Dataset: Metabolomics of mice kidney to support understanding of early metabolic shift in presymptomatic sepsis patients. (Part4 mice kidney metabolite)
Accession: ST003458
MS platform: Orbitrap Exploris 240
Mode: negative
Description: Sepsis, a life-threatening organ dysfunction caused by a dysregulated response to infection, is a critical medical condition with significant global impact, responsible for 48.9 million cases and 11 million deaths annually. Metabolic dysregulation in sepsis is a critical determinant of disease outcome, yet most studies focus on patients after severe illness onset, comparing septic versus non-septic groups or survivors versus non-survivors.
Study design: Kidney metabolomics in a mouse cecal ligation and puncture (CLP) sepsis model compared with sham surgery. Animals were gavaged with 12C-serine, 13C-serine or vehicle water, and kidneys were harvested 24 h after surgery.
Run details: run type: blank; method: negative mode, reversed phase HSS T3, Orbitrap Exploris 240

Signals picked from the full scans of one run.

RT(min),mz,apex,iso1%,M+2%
1.40,163.929,3.3e4,-,-
1.40,180.879,2.8e4,-,-
1.40,234.761,2.8e4,-,-
1.40,207.919,2.6e4,-,-
1.41,344.866,8.0e4,15,-
1.41,185.845,5.7e4,-,-
1.41,334.838,4.7e4,-,-
1.41,174.829,2.7e4,-,-
1.41,159.887,2.6e4,-,-
1.42,237.924,1.3e5,-,-
1.42,254.976,9.5e4,-,-
1.42,229.892,7.9e4,-,-
1.42,255.935,5.6e4,-,-
1.42,253.843,5.5e4,-,-
1.42,208.970,4.3e4,-,-
1.42,226.981,3.4e4,-,-
1.42,183.905,3.3e4,-,-
1.43,343.995,1.0e5,-,-
1.43,255.840,3.6e4,-,-
1.43,273.900,3.4e4,-,-
1.43,218.867,2.6e4,-,-
1.46,246.965,4.5e4,-,-
1.49,119.907,6.8e4,-,-
1.54,216.870,4.2e4,-,-
1.54,502.780,2.7e4,-,-
1.55,656.715,1.3e5,32,-
1.55,91.912,1.2e5,-,-
1.55,252.916,1.1e5,-,-
1.55,463.794,1.0e5,25,-
1.55,315.864,9.3e4,-,-
1.55,162.893,9.2e4,-,-
1.55,461.794,8.4e4,-,-
1.55,498.784,8.1e4,14,-
1.55,158.908,7.8e4,-,-
1.55,160.893,6.7e4,-,-
1.55,159.894,6.6e4,-,-
1.55,156.895,6.5e4,-,-
1.55,200.933,5.9e4,-,-
1.55,171.879,5.6e4,-,-
1.55,469.781,5.3e4,-,-
1.55,205.936,5.3e4,-,-
1.55,161.926,5.1e4,-,-
1.55,295.882,4.9e4,-,-
1.55,136.902,4.8e4,18,37
1.55,117.936,4.7e4,-,-
1.55,164.895,4.7e4,-,-
1.55,161.894,4.4e4,-,-
1.55,654.720,4.2e4,44,-
1.55,191.936,4.0e4,-,-
1.55,158.893,3.9e4,-,-
1.55,455.786,3.9e4,-,-
1.55,181.908,3.9e4,-,-
1.55,114.918,3.4e4,-,-
1.55,190.888,3.2e4,-,-
1.55,213.918,3.0e4,-,-
1.55,188.888,2.9e4,-,-
1.55,115.921,2.9e4,-,-
1.55,187.889,2.8e4,-,-
1.56,453.786,7.1e4,-,-
1.56,611.718,4.2e4,34,-
1.56,509.797,3.2e4,-,-
1.56,416.797,2.9e4,-,-
1.59,210.885,2.6e4,-,-
1.61,349.868,5.2e4,-,-
1.62,128.871,3.1e4,-,-
1.78,220.909,8.9e4,-,-
1.80,102.934,8.3e4,-,-
1.85,240.872,6.4e4,-,-
1.87,189.858,2.6e4,-,-
1.88,177.957,3.0e4,-,-
1.90,145.941,4.7e4,-,-
1.92,221.947,6.9e4,-,-
1.93,223.839,2.8e4,-,-
1.95,228.846,1.1e5,-,-
1.95,230.843,7.1e4,-,-
1.95,203.844,4.5e4,-,-
1.95,275.824,2.6e4,-,-
1.95,184.856,2.5e4,-,-
1.97,199.805,7.3e4,-,-
1.97,257.819,7.3e4,-,-
1.97,265.851,4.6e4,-,-
1.97,259.816,3.3e4,-,-
1.98,195.811,1.3e5,-,-
1.98,283.856,9.8e4,-,-
1.98,285.853,6.6e4,-,-
1.98,177.845,4.1e4,-,-
1.98,217.871,3.6e4,-,-
1.98,232.859,3.6e4,-,-
1.98,200.851,2.9e4,-,-
1.99,255.861,3.5e4,-,-
1.99,211.831,3.5e4,-,-
2.00,221.842,1.3e5,-,-
2.00,179.842,4.5e4,-,-
2.00,211.918,4.4e4,-,-
2.00,267.848,3.5e4,-,-
2.04,218.867,3.0e4,-,-
2.05,255.822,7.5e4,-,-
2.10,143.884,1.1e5,-,-
2.12,265.890,1.2e5,-,-
2.12,101.934,1.1e5,-,-
2.12,134.895,7.1e4,-,-
2.12,115.921,6.9e4,-,-
2.12,99.926,6.9e4,-,-
2.12,121.905,6.4e4,-,-
2.12,163.897,6.3e4,-,-
2.12,130.937,5.3e4,-,-
2.12,98.939,4.8e4,-,-
2.12,147.947,4.0e4,-,-
2.12,261.851,3.9e4,-,-
2.12,142.914,3.9e4,-,-
2.12,171.947,3.6e4,-,-
2.12,136.892,3.1e4,-,-
2.12,241.914,3.1e4,-,-
2.12,174.926,3.0e4,-,-
2.12,127.942,2.7e4,-,-
2.12,158.939,2.7e4,-,-
2.12,165.894,2.7e4,-,-
2.12,199.851,2.5e4,-,-
2.15,145.941,4.3e4,-,-
2.17,102.934,8.3e4,-,-
2.19,256.932,3.5e4,-,-
2.22,224.921,2.7e4,-,-
2.23,208.935,2.7e4,-,-
2.27,157.863,6.8e4,-,-
2.27,216.871,3.8e4,-,-
2.27,114.949,2.5e4,-,-
2.30,102.934,7.8e4,-,-
2.37,660.709,2.8e4,-,-
2.38,646.686,2.8e4,-,-
2.45,173.876,4.1e4,-,-
2.45,216.870,3.9e4,-,-
2.50,157.872,1.0e5,-,-
2.51,191.867,3.2e4,-,-
2.56,102.934,8.1e4,-,-
2.56,218.868,3.8e4,-,-
2.58,210.879,7.7e4,-,-
2.63,267.955,3.0e4,-,-
2.63,257.927,2.6e4,-,-
2.69,500.785,5.5e4,-,-
2.69,159.860,4.3e4,-,-
2.69,257.857,3.5e4,-,-
2.69,342.825,3.3e4,-,-
2.70,213.873,1.2e5,-,-
2.70,123.878,1.2e5,-,-
2.70,275.919,1.1e5,-,-
2.70,101.934,7.2e4,-,-
2.70,115.921,6.3e4,-,-
2.70,99.926,5.4e4,-,-
2.70,134.895,5.4e4,-,-
2.70,309.856,4.9e4,-,-
2.70,163.897,4.3e4,-,-
2.70,195.907,4.2e4,-,-
2.70,121.904,3.7e4,-,-
2.70,469.781,3.5e4,-,-
2.70,212.877,3.2e4,-,-
2.70,145.923,3.0e4,-,-
2.70,98.939,3.0e4,-,-
2.70,171.904,2.9e4,-,-
2.72,141.913,5.8e4,-,-
2.74,102.934,7.8e4,-,-
2.74,126.881,5.4e4,-,-
2.74,496.790,5.4e4,-,-
2.76,216.871,4.1e4,-,-
2.83,155.910,5.8e4,-,-
2.83,75.009,5.0e4,-,-
2.84,157.872,1.1e5,-,-
2.84,102.934,7.6e4,-,-
2.88,145.941,5.0e4,-,-
2.90,242.887,7.3e4,-,-
2.92,102.934,7.6e4,-,-
2.92,145.881,6.7e4,12,-
2.98,117.929,3.7e4,-,-
2.99,244.884,2.5e4,-,-
3.05,216.871,3.4e4,-,-
3.08,107.907,2.8e4,-,-
3.17,102.934,7.3e4,-,-
3.24,455.758,3.9e4,-,-
3.29,267.887,4.5e4,-,-
3.41,216.872,4.0e4,-,-
3.48,208.935,2.7e4,-,-
3.57,151.897,4.2e4,-,-
3.58,102.934,7.5e4,-,-
3.63,216.870,3.8e4,-,-
3.64,340.855,2.8e4,-,-
3.71,145.941,4.8e4,-,-
3.73,216.870,4.5e4,-,-
3.74,218.868,3.7e4,-,-
3.82,102.934,7.2e4,-,-
3.86,145.941,3.8e4,-,-
3.88,303.893,4.0e4,-,-
3.88,482.790,2.5e4,-,-
3.91,484.789,3.1e4,-,-
3.95,169.907,7.4e4,-,-
3.96,216.871,3.3e4,-,-
3.98,117.936,3.8e4,-,-
4.01,136.863,1.0e5,-,-
4.01,403.008,7.2e4,-,-
4.01,183.848,4.7e4,-,-
4.01,98.907,4.1e4,-,-
4.01,434.011,3.9e4,-,-
4.01,106.944,3.7e4,-,-
4.01,163.929,3.3e4,-,-
4.01,89.941,3.3e4,-,-
4.01,320.864,3.0e4,-,-
4.01,256.119,2.8e4,-,-
4.01,321.872,2.6e4,-,-
4.02,343.031,8.6e4,-,-
4.02,432.011,7.4e4,-,-
4.02,274.859,7.2e4,-,-
4.02,103.920,6.9e4,-,-
4.02,416.201,6.3e4,-,-
4.02,300.992,5.3e4,-,-
4.02,397.214,5.1e4,-,-
4.02,383.233,4.4e4,-,-
4.02,543.158,4.4e4,-,-
4.02,443.220,4.2e4,-,-
4.02,327.084,4.0e4,-,-
4.02,638.309,3.7e4,-,-
4.02,527.162,3.4e4,-,-
4.02,492.223,3.4e4,-,-
4.02,334.240,3.1e4,-,-
4.02,284.085,2.9e4,-,-
4.02,257.078,2.7e4,-,-
4.02,227.067,2.6e4,-,-
4.02,335.055,2.5e4,-,-
4.02,730.091,2.5e4,-,-
4.03,277.041,1.3e5,-,-
4.03,378.229,1.3e5,-,-
4.03,283.077,1.1e5,-,-
4.03,298.050,1.0e5,-,-
4.03,475.376,9.4e4,27,-
4.03,267.012,9.1e4,-,-
4.03,188.941,8.1e4,21,-
4.03,702.096,7.7e4,34,-
4.03,424.235,7.0e4,-,-
4.03,397.276,5.9e4,-,-
4.03,302.989,5.9e4,-,-
4.03,302.063,5.6e4,-,-
4.03,233.051,5.4e4,-,-
4.03,398.005,5.4e4,-,-
4.03,484.189,5.2e4,-,-
4.03,326.206,5.1e4,-,-
4.03,589.369,4.8e4,-,-
4.03,229.937,4.6e4,-,-
4.03,393.202,4.3e4,-,-
4.03,185.947,4.0e4,-,-
4.03,902.614,3.6e4,-,-
4.03,175.942,3.5e4,-,-
4.03,442.017,3.3e4,-,-
4.03,377.222,3.2e4,-,-
4.03,239.087,3.2e4,-,-
4.03,223.073,3.1e4,-,-
4.03,511.353,3.1e4,-,-
4.03,539.163,3.1e4,-,-
4.03,589.942,2.9e4,-,-
4.03,439.207,2.8e4,-,-
4.03,345.028,2.6e4,-,-
4.03,593.936,2.5e4,-,-
4.04,520.375,1.3e5,-,-
4.04,335.228,8.6e4,-,-
4.04,232.931,8.3e4,-,-
4.04,240.076,7.5e4,-,-
4.04,369.189,6.2e4,-,-
4.04,447.205,5.8e4,-,-
4.04,266.023,5.4e4,-,-
4.04,87.925,5.0e4,-,-
4.04,140.150,4.3e4,-,-
4.04,344.038,4.3e4,-,-
4.04,474.370,4.2e4,-,-
4.04,339.838,4.1e4,-,-
4.04,330.072,4.1e4,-,-
4.04,230.047,4.0e4,-,-
4.04,299.058,3.9e4,-,-
4.04,268.020,3.6e4,-,-
4.04,309.070,3.3e4,-,-
4.04,519.368,3.0e4,-,-
4.04,329.099,2.9e4,-,-
4.04,303.071,2.9e4,-,-
4.04,178.880,2.8e4,-,-
4.04,288.022,2.8e4,-,-
4.04,287.076,2.7e4,-,-
4.04,289.029,2.7e4,-,-
4.04,292.034,2.7e4,-,-
4.05,126.881,1.3e5,-,-
4.05,493.211,1.2e5,-,-
4.05,378.212,1.0e5,-,-
4.05,128.878,8.9e4,-,-
4.05,349.868,8.5e4,22,-
4.05,172.868,7.8e4,-,-
4.05,274.037,7.5e4,-,-
4.05,424.217,7.3e4,-,-
4.05,164.836,5.8e4,-,-
4.05,187.861,5.3e4,-,-
4.05,443.004,4.6e4,-,-
4.05,138.907,4.6e4,-,-
4.05,283.060,4.1e4,-,-
4.05,143.952,4.0e4,-,-
4.05,189.858,4.0e4,-,-
4.05,153.900,3.8e4,-,-
4.05,238.858,3.4e4,-,-
4.05,157.931,3.4e4,-,-
4.05,92.920,3.3e4,-,-
4.05,197.890,3.3e4,-,-
4.05,149.887,2.9e4,-,-
4.05,185.845,2.7e4,-,-
4.05,258.085,2.5e4,-,-
4.07,213.918,6.6e4,-,-
4.07,352.053,4.8e4,-,-
4.07,398.059,3.3e4,-,-
4.07,560.939,3.1e4,-,-
4.07,548.938,3.1e4,-,-
4.07,751.867,2.8e4,-,-
4.07,305.870,2.7e4,-,-
4.08,203.890,4.8e4,-,-
4.10,141.913,6.7e4,-,-
4.10,159.894,3.6e4,-,-
4.10,191.867,2.8e4,-,-
4.12,123.878,1.1e5,-,-
4.12,265.890,1.0e5,-,-
4.12,220.909,7.6e4,-,-
4.12,101.934,6.6e4,-,-
4.12,145.881,6.1e4,-,-
4.13,189.871,1.2e5,-,-
4.13,275.919,1.0e5,-,-
4.13,143.884,8.9e4,-,-
4.13,155.910,6.1e4,-,-
4.13,157.863,5.6e4,-,-
4.13,147.947,3.1e4,-,-
4.14,119.908,1.1e5,-,-
4.14,210.879,7.3e4,-,-
4.14,122.894,6.1e4,-,-
4.14,99.926,5.6e4,-,-
4.14,163.897,4.9e4,-,-
4.14,115.921,4.9e4,-,-
4.14,134.895,4.8e4,-,-
4.14,130.936,4.6e4,-,-
4.14,98.939,3.9e4,-,-
4.14,267.887,3.7e4,-,-
4.14,261.851,3.4e4,-,-
4.14,121.904,3.3e4,-,-
4.14,241.914,2.6e4,-,-
4.16,213.873,1.3e5,-,-
4.16,303.913,1.3e5,-,-
4.16,352.853,9.7e4,-,-
4.16,171.879,5.1e4,-,-
4.16,295.882,5.0e4,-,-
4.16,224.921,2.8e4,-,-
4.16,212.877,2.7e4,-,-
4.17,496.790,5.1e4,-,-
4.17,463.793,5.1e4,35,-
4.17,173.876,3.5e4,-,-
4.18,498.785,6.0e4,-,-
4.18,646.686,2.6e4,-,-
4.19,242.887,8.9e4,-,-
4.19,102.934,8.8e4,-,-
4.19,93.909,3.8e4,-,-
4.19,469.781,3.6e4,-,-
4.19,244.884,2.9e4,-,-
4.21,511.793,1.2e5,27,-
4.21,226.900,7.5e4,-,-
4.21,500.785,4.5e4,-,-
4.21,315.864,2.8e4,-,-
4.22,455.758,3.1e4,31,-
4.23,87.009,4.1e4,-,-
4.23,342.825,3.2e4,-,-
4.34,461.795,3.3e4,-,-
4.38,253.965,4.3e4,-,-
4.40,285.853,7.5e4,-,-
4.40,126.874,4.1e4,-,-
4.40,215.905,2.9e4,-,-
4.41,255.861,2.9e4,-,-
4.42,218.869,2.6e4,-,-
4.48,191.020,4.7e4,-,-
4.48,246.965,3.9e4,-,-
4.52,283.856,1.1e5,-,-
4.52,227.905,4.7e4,-,-
4.52,229.902,3.2e4,-,-
4.52,159.860,3.1e4,-,-
4.53,240.872,6.7e4,-,-
4.58,216.871,3.4e4,-,-
4.62,611.717,4.6e4,-,-
4.62,455.787,3.9e4,-,-
4.63,453.786,8.0e4,-,-
4.63,305.860,2.7e4,-,-
4.64,484.789,4.4e4,-,-
4.65,263.866,4.3e4,-,-
4.68,136.863,1.1e5,-,-
4.68,218.868,3.1e4,-,-
4.74,247.885,2.6e4,-,-
4.75,210.950,3.5e4,-,-
4.75,137.036,3.3e4,-,-
4.75,334.838,2.7e4,-,-
4.77,119.908,1.2e5,-,-
4.77,101.934,6.6e4,-,-
4.77,142.914,3.5e4,-,-
4.77,121.905,3.5e4,-,-
4.83,274.960,2.5e4,-,-
4.86,134.895,4.5e4,-,-
4.86,216.870,4.0e4,-,-
4.87,217.871,2.5e4,-,-
